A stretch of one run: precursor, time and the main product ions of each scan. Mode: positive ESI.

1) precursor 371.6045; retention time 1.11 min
strong (>30%): 130.0502 137.0457 307.0835
medium (5-30%): 76.0371 84.0431 120.0767 128.0442 129.0657 133.0451 152.0619 175.9281 177.0282 179.0317 179.0521 185.0400 192.9949 196.0665 210.9866 211.0161 220.0055 220.9945 227.0453 231.0378 232.9423 236.9328 236.9540 239.0097 244.0307 245.0567 308.1046 316.1120 323.0410 329.1563 334.0949 347.9606 355.0708

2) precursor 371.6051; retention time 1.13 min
strong (>30%): 130.0517 137.0442 179.0425 185.0371 307.0802 334.0886 340.0896
medium (5-30%): 84.0414 85.0489 87.0441 127.1263 130.0174 130.0851 170.1282 178.0358 183.0724 189.0160 193.0714 199.0697 210.9891 218.0587 232.0444 233.0557 237.9668 239.0067 242.9580 254.9772 276.0791 281.2644 285.1046 292.9957 298.0871 323.0318 334.0097 355.0727 362.0922

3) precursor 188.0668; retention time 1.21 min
strong (>30%): 188.0688
medium (5-30%): 86.0940 87.9956 97.9667 98.9755 116.9849 119.0021 129.0665 131.1145 131.9758 141.9553 155.0279 159.9691 161.0099 167.0138 171.0842 177.9755
weak (<5%): 145.9555 153.0941 183.0125

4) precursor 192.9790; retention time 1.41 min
strong (>30%): 174.9722 192.9786
medium (5-30%): 100.9911 103.9996 114.9497 132.9540 135.0336 136.0662 136.1150 146.0301 146.9954 150.9572 150.9913 151.0241 153.9804 158.0923 163.0268 164.9446 164.9772 167.9521 168.9202 168.9811 174.0753 175.1567 181.9997 184.9489

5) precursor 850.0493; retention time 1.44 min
strong (>30%): 807.9982
medium (5-30%): 563.9851 675.9775 807.8523 808.9550 809.0077 850.0450
weak (<5%): 136.0586 247.9297 282.9792 312.9586 329.9667 441.9947 451.9576 482.9984 496.3903 501.0130 509.3446 523.4211 533.9863 589.9043 598.2781 638.5725 646.1057 650.7202 690.8832 691.5222 695.9691 697.7999 699.9687 721.4325 751.4899 764.4786 796.1790 809.9293 809.9621

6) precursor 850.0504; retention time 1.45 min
strong (>30%): 808.0017 850.0479
medium (5-30%): 227.9292 277.0973 348.8574 563.9630 655.9767 675.9879 808.9991
weak (<5%): 159.0259 173.0980 223.9368 230.9246 247.9501 248.9169 252.0787 255.9238 256.9511 277.9142 319.9297 327.9416 383.1056 451.9629 452.9541 523.9502 554.0025 555.8864 635.6671 636.9763 676.9861 690.1979 694.0046 720.1198 806.8956 807.1368 833.2806

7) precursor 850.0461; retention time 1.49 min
strong (>30%): 808.0002 809.0065
medium (5-30%): 141.0938 152.0614 245.9298 277.9319 319.9296 357.9577 431.9492 610.4344 808.9309 850.0403
weak (<5%): 164.9600 180.9731 212.9103 228.9109 254.9724 272.8563 279.9525 299.9299 309.9184 359.9423 367.9855 372.9987 409.9463 411.9398 419.9113 441.9941 451.8947 562.9355 564.9821 671.9694 675.9614 735.4181 762.7943 810.0148

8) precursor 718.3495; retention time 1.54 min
strong (>30%): 718.3487
medium (5-30%): 129.1026 136.0642 167.1218 187.1077 212.1362 239.1497 240.1353 562.2915 601.3485 709.3640
weak (<5%): 120.0218 127.1236 130.1047 189.0873 198.0461 203.1000 213.0877 230.1467 231.1038 252.0707 296.1600 331.1240 340.7049 352.1147 398.1688 473.2799 544.7746 565.5958 585.7808 611.3096 612.2974 651.8271 668.8198 669.8206 700.3286

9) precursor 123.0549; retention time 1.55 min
strong (>30%): 123.0529
medium (5-30%): 99.9510

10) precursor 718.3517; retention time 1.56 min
strong (>30%): 252.0752 718.3503
medium (5-30%): 162.0749 215.1061 230.1507 239.1442 253.0774 306.9136 324.0132 464.0779 468.2924 479.2821 560.7833 565.2427 572.3638 590.8073 611.3051 668.8098 669.3140 675.6042 700.3990 701.3402 709.8359 712.1261
weak (<5%): 211.1416 332.1967 408.7050 424.8966 464.4337 481.2611 515.2489 561.4406 585.2868 594.8054 709.3312 711.4070

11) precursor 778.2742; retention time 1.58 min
strong (>30%): 778.2770
medium (5-30%): 129.0655 148.0567 187.0680 195.0730 196.0787 199.0665 213.0855 241.0822 244.0906 252.0732 259.0891 310.1064 327.1266 345.1415 352.1143 355.1102 370.1227 373.1315 406.1468 464.0824 484.1634 502.1735 503.1770 603.2294 631.2200
weak (<5%): 141.0661 241.0298 245.0945 372.1542 388.0338 501.1980 535.1801 568.5858 632.2068 726.8986

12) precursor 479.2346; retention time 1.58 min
strong (>30%): 479.2384
medium (5-30%): 84.0829 127.0486 129.1001 134.0447 212.1370 239.1493 250.0666 252.0708 252.0934 306.0503 387.9984 408.2137 435.2208 464.0807 464.9535 473.2528
weak (<5%): 112.0510 116.0640 136.0609 142.0507 152.0533 162.0695 183.0730 204.1161 214.0380 226.0770 264.0378 325.1617 331.1661 335.1282 435.1459 442.9305 445.2676 473.2288 477.2219

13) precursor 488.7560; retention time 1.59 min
strong (>30%): 488.7581
medium (5-30%): 86.0960 90.0561 112.0521 129.0625 129.1046 159.0744 177.0849 203.1033 230.1079 231.0933 241.0819 252.0708 274.0535 362.1819 370.6982 403.9927 414.2260 464.0832 465.0834 466.7830 479.7529 480.2541 482.8685 485.9277 486.0596 486.7609 486.9538 487.0710 487.2109
weak (<5%): 155.0132 320.2052 341.1658 398.9612 405.2240 473.5118

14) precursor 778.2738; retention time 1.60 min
strong (>30%): 778.2746
medium (5-30%): 102.0527 124.0396 201.0799 215.1101 241.0806 243.1143 244.0891 252.0711 259.0906 260.0966 298.1547 310.1009 325.0089 327.1192 337.1262 352.1113 388.1308 399.7352 406.1525 464.0800 466.1577 484.1902 517.1804 523.8101 536.0080 541.9683 542.7441 613.2038 693.9866 700.1176 770.2551 775.1909 775.4006
weak (<5%): 173.0520 181.0547

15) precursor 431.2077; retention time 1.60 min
strong (>30%): 136.0592 189.0872 209.0898 217.0797 429.1956 429.2346 431.2106
medium (5-30%): 76.0420 84.0828 102.0532 110.0703 111.0929 126.0587 137.0434 147.0676 154.0860 169.0412 187.0715 201.0963 234.0019 280.1577 297.1763 304.1109 315.1299 315.1624 316.1304 323.6655 365.1757 384.0948 404.9690 406.9002 422.2131 422.7263 423.4769 426.7695 427.2450

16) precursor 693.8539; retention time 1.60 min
strong (>30%): 693.8535
medium (5-30%): 98.0321 152.0567 155.0837 170.0970 226.1494 245.0732 252.0712 252.1378 268.0982 300.9294 313.1355 326.7199 332.0471 368.0646 369.1380 370.7343 387.1612 393.7406 418.1959 444.7670 452.1731 462.2693 464.0734 479.2335 563.3239 570.5273 572.2826 593.3018 621.6635 627.4187 636.1984 638.8031 655.2314 661.3413 686.3376

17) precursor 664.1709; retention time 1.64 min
strong (>30%): 437.1547 566.1961 664.1724
medium (5-30%): 86.0999 110.0715 145.0573 152.0565 177.0305 231.0371 232.0432 244.0964 256.7318 259.1113 261.1222 361.0939 401.1453 438.1482 491.7563 503.1576 508.0060 535.1407 548.1957 560.1537 567.1993 591.5276 662.2650
weak (<5%): 153.0596 204.0395 233.0552 258.1420 335.0848 346.8566 413.1429 439.2278 491.1637 536.1339

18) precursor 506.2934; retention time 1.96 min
strong (>30%): 506.2934
medium (5-30%): 84.0442 84.0772 86.0944 95.9033 101.0729 102.0520 120.0805 129.1003 130.0488 167.0820 172.1144 196.1339 199.1043 213.0826 229.1349 258.1060 305.1763 308.0956 355.6898 363.8573 368.1724 398.7332 447.2526 449.7631 451.2197 454.7882 486.5743 490.4915 503.2708 503.5224 503.6088 504.1995 504.2378 504.5824

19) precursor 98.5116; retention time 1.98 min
strong (>30%): 87.0044 96.0096
medium (5-30%): 86.9647 90.9442

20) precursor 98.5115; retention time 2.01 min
strong (>30%): 87.0024 96.0107
medium (5-30%): 79.0207 86.0025

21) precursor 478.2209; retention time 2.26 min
strong (>30%): 177.0330 478.2197
medium (5-30%): 84.0791 88.0202 112.0315 116.0731 129.1043 130.0523 146.0030 153.1221 154.1288 162.0184 169.1299 175.0215 185.0427 186.1069 209.0970 219.1403 228.1426 230.9691 231.0719 247.1468 252.1663 276.0359 306.0771 332.1802 334.1607 349.1757 402.1821 403.1839 415.2032 418.1859 459.3021 460.2175 475.2130 476.2851

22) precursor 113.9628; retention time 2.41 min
strong (>30%): 113.9623
medium (5-30%): 113.0683 114.0258 114.0903

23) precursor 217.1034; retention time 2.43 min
strong (>30%): 217.1048
medium (5-30%): 82.9804 137.0234 153.9245 167.0274 170.0849 171.0769 173.9819 174.9937 192.9792 200.1320 204.0502 214.9640

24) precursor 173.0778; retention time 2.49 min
strong (>30%): 149.9401 173.0765
medium (5-30%): 116.0525 128.9489 155.9736 159.9585

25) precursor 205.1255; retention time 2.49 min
strong (>30%): 205.1264
medium (5-30%): 113.9656 122.0295 131.0867 137.1349 163.0486 163.9716 173.0990 176.9807 183.0199 187.1170
weak (<5%): 181.9796

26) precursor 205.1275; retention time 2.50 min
strong (>30%): 205.1273
medium (5-30%): 93.0336 99.9879 113.1148 123.0785 127.0943 145.0851 159.1136 162.0455 163.1136 173.0025 179.0331 187.0897 187.1120 187.1494 188.0829 189.0947 193.0552
weak (<5%): 171.0899

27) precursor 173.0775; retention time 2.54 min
strong (>30%): 173.0773
medium (5-30%): 131.9293 132.9276 132.9562 150.9353 150.9646 151.9375 155.1075 155.9725
weak (<5%): 98.0585 167.9505

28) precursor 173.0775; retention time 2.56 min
strong (>30%): 173.0789
medium (5-30%): 119.0500 131.9284 131.9598 132.9327 132.9617 141.0865 149.0000 149.9395 150.0125 151.9687 154.9062 167.9497 168.9686 169.9493

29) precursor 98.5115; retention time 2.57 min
strong (>30%): 87.0043 96.0086
medium (5-30%): 77.9838

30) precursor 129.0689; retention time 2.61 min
strong (>30%): 129.0695
weak (<5%): 97.9696

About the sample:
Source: Mus musculus
Mass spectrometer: maXis
Preparation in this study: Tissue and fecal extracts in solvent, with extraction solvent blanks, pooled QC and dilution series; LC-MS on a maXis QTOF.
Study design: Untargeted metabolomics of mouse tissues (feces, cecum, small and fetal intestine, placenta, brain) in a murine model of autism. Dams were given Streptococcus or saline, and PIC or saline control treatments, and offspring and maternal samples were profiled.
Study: CalTech murine model autism study
Repository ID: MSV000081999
